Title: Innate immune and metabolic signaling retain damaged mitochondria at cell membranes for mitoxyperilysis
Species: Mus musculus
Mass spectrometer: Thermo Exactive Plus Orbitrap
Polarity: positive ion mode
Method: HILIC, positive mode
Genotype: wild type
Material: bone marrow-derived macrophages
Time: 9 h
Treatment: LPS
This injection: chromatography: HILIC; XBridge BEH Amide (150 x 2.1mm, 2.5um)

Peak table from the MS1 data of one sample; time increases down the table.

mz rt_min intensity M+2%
626.485 18.90 3.1e5 -
697.072 18.90 3.1e5 -
255.986 18.90 2.9e5 -
656.072 18.90 2.8e5 -
879.140 18.90 2.6e5 -
583.997 18.90 2.1e5 -
365.016 18.90 2.0e5 -
551.131 18.94 1.8e6 -
715.135 18.94 1.3e6 -
343.160 18.94 1.2e6 -
283.018 18.94 6.1e5 -
104.964 18.94 4.7e5 -
784.974 18.94 3.9e5 -
490.988 18.94 3.4e5 -
253.974 18.94 2.9e5 -
268.881 18.98 8.4e5 -
620.970 18.98 6.1e5 -
412.106 18.98 3.8e5 -
186.928 18.98 3.6e5 -
245.957 18.98 2.8e5 -
544.483 18.98 2.7e5 -
738.075 18.98 2.7e5 -
740.117 18.98 2.1e5 -
104.107 19.02 7.5e5 -
690.949 19.02 2.7e5 -
772.951 19.02 2.3e5 -
567.988 19.05 5.7e5 -
702.972 19.05 4.9e5 -
105.021 19.05 4.5e5 -
286.089 19.05 4.4e5 -
763.105 19.05 3.4e5 -
308.121 19.05 2.8e5 -
162.951 19.05 2.6e5 -
268.875 19.05 2.1e5 -
331.110 19.09 1.6e6 -
353.092 19.09 8.5e5 -
538.969 19.09 6.0e5 -
435.095 19.09 6.0e5 -
517.099 19.09 4.1e5 -
299.008 19.09 4.0e5 -
599.101 19.09 3.7e5 -
681.103 19.09 3.0e5 -
523.965 19.09 2.9e5 -
457.077 19.09 2.8e5 -
260.074 19.09 2.4e5 -
402.132 19.09 2.1e5 -
298.148 19.09 2.0e5 -
309.128 19.13 6.9e5 -
105.020 19.13 4.7e5 -
236.003 19.13 4.1e5 -
187.062 19.13 3.2e5 -
330.103 19.13 3.1e5 -
658.114 19.13 2.2e5 -
374.962 19.17 8.8e5 -
269.115 19.17 7.3e5 -
385.993 19.17 3.3e5 -
276.166 19.17 2.5e5 -
344.984 19.17 2.4e5 -
750.410 19.20 7.2e5 -
743.084 19.20 7.0e5 -
104.964 19.20 4.6e5 -
271.972 19.20 3.8e5 -
164.995 19.20 3.3e5 -
392.033 19.20 2.7e5 -
435.083 19.20 2.6e5 -
757.737 19.20 2.5e5 -
765.733 19.20 2.3e5 -
268.882 19.24 6.3e5 -
227.113 19.24 5.1e5 -
249.095 19.24 4.5e5 -
271.077 19.24 3.9e5 -
353.080 19.24 3.5e5 -
318.006 19.24 2.7e5 -
200.974 19.24 2.7e5 -
467.996 19.24 2.5e5 -
546.202 19.28 7.0e5 -
650.186 19.28 6.6e5 -
204.086 19.28 4.2e5 -
138.055 19.28 2.8e5 -
222.097 19.28 2.7e5 -
164.920 19.28 2.6e5 -
607.498 19.28 2.2e5 -
186.076 19.28 2.0e5 -
221.987 19.32 8.6e5 -
441.962 19.32 3.1e5 -
352.938 19.32 2.7e5 -
714.003 19.32 2.0e5 -
524.962 19.36 2.9e6 13
606.965 19.36 1.6e6 -
292.959 19.36 1.5e6 -
164.008 19.36 1.4e6 -
688.966 19.36 9.8e5 14
291.129 19.36 9.5e5 -
280.953 19.36 8.1e5 -
335.093 19.36 6.9e5 -
82.945 19.36 6.5e5 -
362.956 19.36 6.3e5 -
361.960 19.36 6.3e5 -
699.988 19.36 4.6e5 -
251.032 19.36 4.4e5 -
443.962 19.36 4.2e5 -
199.001 19.36 4.2e5 -
289.161 19.36 4.1e5 -
214.021 19.36 3.4e5 -
135.003 19.36 3.2e5 -
364.952 19.36 2.7e5 -
326.873 19.36 2.5e5 -
279.953 19.36 2.5e5 -
376.001 19.36 2.4e5 -
374.920 19.36 2.4e5 -
289.974 19.40 2.5e6 -
453.980 19.40 1.2e6 -
313.111 19.40 7.7e5 -
284.971 19.40 6.1e5 -
248.160 19.40 5.3e5 -
357.075 19.40 4.8e5 -
781.990 19.40 3.7e5 -
374.126 19.40 3.4e5 -
444.959 19.40 3.0e5 -
270.142 19.40 3.0e5 -
178.024 19.40 3.0e5 -
379.619 19.40 2.4e5 -
292.123 19.40 2.3e5 -
415.128 19.40 2.3e5 -
648.499 19.40 2.3e5 -
196.980 19.40 2.2e5 -
736.248 19.40 2.1e5 -
338.891 19.40 2.1e5 -
371.977 19.43 1.7e6 -
535.984 19.43 9.4e5 -
456.965 19.43 7.9e5 -
770.969 19.43 7.7e5 -
617.985 19.43 6.8e5 -
303.990 19.43 5.4e5 -
200.006 19.43 4.4e5 -
192.039 19.43 2.5e5 -
284.888 19.43 2.2e5 -
289.980 19.43 2.2e5 -
566.496 19.43 2.0e5 -
128.953 19.47 2.7e6 -
124.937 19.47 9.1e5 -
157.975 19.47 6.7e5 -
276.958 19.47 6.0e5 -
98.512 19.47 5.4e5 -
358.961 19.47 4.9e5 -
852.972 19.47 4.6e5 -
654.245 19.47 4.2e5 -
282.949 19.47 3.0e5 -
195.954 19.47 2.9e5 -
167.979 19.47 2.7e5 -
237.977 19.47 2.6e5 -
156.042 19.47 2.3e5 -
226.987 19.51 1.2e6 -
277.956 19.51 7.0e5 -
359.959 19.51 6.6e5 -
440.964 19.51 3.1e5 -
164.139 19.51 2.9e5 -
236.943 19.51 2.6e5 -
863.993 19.51 2.0e5 -
120.966 19.55 8.0e5 -
350.938 19.55 3.1e5 -
328.956 19.55 2.1e5 -
174.998 19.55 2.0e5 -
290.084 19.59 4.2e5 -
261.155 19.59 2.9e5 -
660.038 19.59 2.5e5 -
268.102 19.59 2.3e5 -
256.888 19.59 2.3e5 -
268.883 19.59 2.2e5 -
312.066 19.59 2.2e5 -
723.066 19.63 2.7e6 -
669.077 19.63 1.7e6 44
262.150 19.63 1.3e6 -
691.058 19.63 1.3e6 49
805.069 19.63 1.2e6 -
713.040 19.63 8.4e5 41
414.029 19.63 7.6e5 -
308.080 19.63 6.8e5 -
200.040 19.63 6.0e5 -
735.022 19.63 5.4e5 -
284.132 19.63 5.3e5 -
887.071 19.63 5.2e5 -
619.036 19.63 4.6e5 -
306.114 19.63 3.7e5 -
817.025 19.63 3.3e5 -
537.035 19.63 3.2e5 -
388.117 19.63 3.0e5 -
737.017 19.63 2.5e5 -
178.993 19.66 2.6e5 -
372.919 19.66 2.2e5 -
298.148 19.70 3.2e5 -
320.129 19.70 3.0e5 -
406.948 19.70 2.0e5 -
164.008 19.74 1.9e6 -
276.166 19.74 1.0e6 -
402.133 19.74 3.7e5 -
331.027 19.74 2.9e5 -
330.072 19.74 2.6e5 -
236.998 19.74 2.2e5 -
295.994 19.74 2.1e5 -
370.051 19.78 2.6e5 -
771.261 19.82 2.8e6 9
749.279 19.82 7.1e5 -
246.155 19.82 6.8e5 -
610.193 19.82 2.8e5 -
442.114 19.82 2.8e5 -
303.177 19.82 2.2e5 -
606.120 19.82 2.0e5 -
234.144 19.86 2.1e6 -
427.094 19.86 2.0e6 9
449.076 19.86 1.6e6 -
256.126 19.86 1.0e6 -
471.058 19.86 7.2e5 -
278.108 19.86 6.0e5 -
493.040 19.86 4.8e5 -
526.978 19.86 4.0e5 -
360.111 19.86 4.0e5 -
456.244 19.86 3.8e5 -
483.014 19.90 9.0e5 -
504.996 19.90 6.9e5 -
485.010 19.90 4.8e5 -
309.045 19.90 4.0e5 -
506.992 19.90 3.5e5 -
513.180 19.90 3.1e5 -
638.051 19.94 1.0e6 -
304.161 19.94 7.8e5 -
720.053 19.94 3.9e5 -
527.157 19.94 2.5e5 -
326.142 19.94 2.4e5 -
458.174 19.94 2.2e5 -
617.529 19.94 2.1e5 -
576.529 19.94 2.0e5 -
392.042 19.98 3.1e6 -
474.046 19.98 2.3e6 -
168.964 19.98 2.3e6 -
556.048 19.98 1.4e6 -
288.057 19.98 4.9e5 -
326.013 19.98 3.7e5 -
347.995 19.98 2.6e5 -
802.056 19.98 2.3e5 -
554.180 19.98 2.2e5 -
482.197 20.02 1.1e6 -
293.999 20.02 5.1e5 -
526.161 20.02 3.9e5 -
275.171 20.06 2.7e6 -
297.152 20.06 1.1e6 -
504.179 20.06 1.1e6 -
279.957 20.06 3.0e5 -
565.143 20.06 2.6e5 -
196.951 20.09 2.4e6 -
401.137 20.09 1.0e6 -
319.134 20.09 7.4e5 -
276.155 20.09 4.8e5 -
483.141 20.09 3.9e5 -
124.087 20.09 3.1e5 -
401.998 20.09 2.4e5 -
280.953 20.13 5.7e5 -
362.956 20.13 3.9e5 -
717.702 20.13 2.5e5 -
124.073 20.17 3.6e5 -
270.142 20.17 3.2e5 -
140.068 20.21 2.2e6 -
248.160 20.21 7.5e5 -
319.995 20.21 3.0e5 -
306.114 20.25 3.1e5 -
770.277 20.29 2.1e6 -
284.132 20.29 6.6e5 -
748.295 20.29 6.4e5 -
482.233 20.29 3.0e5 -
229.050 20.29 2.2e5 -
208.181 20.33 2.6e6 -
102.091 20.33 7.9e5 -
460.251 20.33 6.4e5 -
303.177 20.33 5.0e5 -
262.150 20.37 3.1e6 -
165.138 20.37 1.6e6 -
142.026 20.37 1.3e6 -
146.982 20.37 1.1e6 -
232.140 20.37 1.1e6 -
167.154 20.37 7.7e5 -
178.059 20.37 7.2e5 -
150.128 20.37 4.2e5 -
240.131 20.37 3.7e5 -
152.143 20.37 2.9e5 -
278.994 20.37 2.1e5 -
218.150 20.41 2.8e6 -
298.136 20.41 9.8e5 -
389.120 20.41 4.1e5 -
287.063 20.41 3.9e5 -
205.118 20.41 3.7e5 -
195.185 20.41 3.5e5 -
274.012 20.41 3.3e5 -
222.029 20.41 2.8e5 -
223.074 20.41 2.6e5 -
359.123 20.41 2.3e5 -
120.102 20.45 1.6e6 -
367.138 20.45 1.3e6 -
532.187 20.45 1.2e6 -
145.170 20.45 4.7e5 -
554.168 20.45 4.2e5 -
124.087 20.45 3.9e5 -
572.676 20.45 3.7e5 -
276.155 20.49 3.0e6 -
204.086 20.49 9.5e5 -
272.017 20.49 8.9e5 -
138.055 20.49 7.6e5 -
222.097 20.49 5.3e5 -
260.171 20.49 4.3e5 -
185.070 20.49 4.2e5 -
547.283 20.49 2.8e5 -
708.253 20.53 2.7e6 9
153.979 20.53 9.1e5 -
298.013 20.53 6.4e5 -
196.004 20.53 6.1e5 -
546.202 20.53 5.2e5 -
132.958 20.53 4.4e5 -
241.031 20.53 3.1e5 -
144.982 20.53 3.1e5 -
384.149 20.53 3.1e5 -
171.989 20.53 2.4e5 -
98.984 20.53 2.2e5 -
140.002 20.57 2.6e6 -
289.161 20.57 1.6e6 -
98.975 20.57 1.2e6 -
158.012 20.57 1.0e6 -
181.028 20.57 7.5e5 -
658.339 20.57 5.1e5 -
274.091 20.57 4.0e5 -
180.978 20.57 3.1e5 -
292.102 20.57 2.1e5 -
215.011 20.61 6.4e5 -
111.984 20.61 5.7e5 -
125.000 20.61 4.3e5 -
114.947 20.61 4.3e5 -
195.005 20.61 3.8e5 -
156.975 20.61 3.5e5 -
287.979 20.61 3.2e5 -
690.242 20.61 2.9e5 -
193.930 20.61 2.8e5 -
113.964 20.61 2.5e5 -
210.993 20.65 2.7e5 -
234.144 20.73 2.2e6 -
424.192 20.73 3.0e5 -
438.207 20.73 2.4e5 -
204.134 20.77 3.1e6 -
375.223 20.77 2.5e6 -
657.233 20.77 1.3e6 7
110.071 20.77 1.2e6 -
142.123 20.77 1.0e6 -
272.171 20.77 1.0e6 -
186.077 20.77 8.2e5 -
290.145 20.77 7.4e5 -
204.149 20.77 6.7e5 -
130.050 20.77 4.9e5 -
170.092 20.77 4.9e5 -
157.080 20.77 4.7e5 -
193.170 20.77 4.4e5 -
188.115 20.77 4.2e5 -
210.196 20.77 3.8e5 -
242.126 20.77 3.5e5 -
147.076 20.77 3.4e5 -
137.107 20.77 2.2e5 -
111.055 20.77 2.2e5 -
86.096 20.77 2.1e5 -
166.142 20.77 2.1e5 -
122.081 20.77 2.0e5 -
345.077 20.81 1.1e6 7
348.069 20.81 6.7e5 -
147.113 20.81 5.8e5 -
148.060 20.81 4.6e5 -
262.050 20.81 4.5e5 -
170.129 20.81 4.0e5 -
84.081 20.81 3.5e5 -
209.184 20.81 3.3e5 -
236.212 20.81 2.8e5 -
134.117 20.81 2.4e5 -
115.123 20.81 2.4e5 -
206.165 20.81 2.2e5 -
484.276 20.85 1.2e6 -
240.131 20.85 8.7e5 -
129.102 20.85 8.2e5 -
242.641 20.85 6.6e5 -
200.139 20.85 6.6e5 -
262.139 20.85 4.0e5 -
219.147 20.85 3.7e5 -
116.107 20.85 3.3e5 -
143.118 20.85 3.1e5 -
124.112 20.85 3.0e5 -
428.036 20.85 2.7e5 -
366.138 20.89 1.1e6 -
784.281 20.89 8.7e5 -
444.031 20.89 2.4e5 -
141.138 20.89 2.3e5 -
180.149 20.89 2.3e5 -
157.133 20.93 2.9e5 -
454.202 21.01 3.1e6 -
261.155 21.01 2.4e6 -
244.165 21.01 1.6e6 -
476.184 21.01 5.3e5 -
885.821 21.01 3.2e5 -
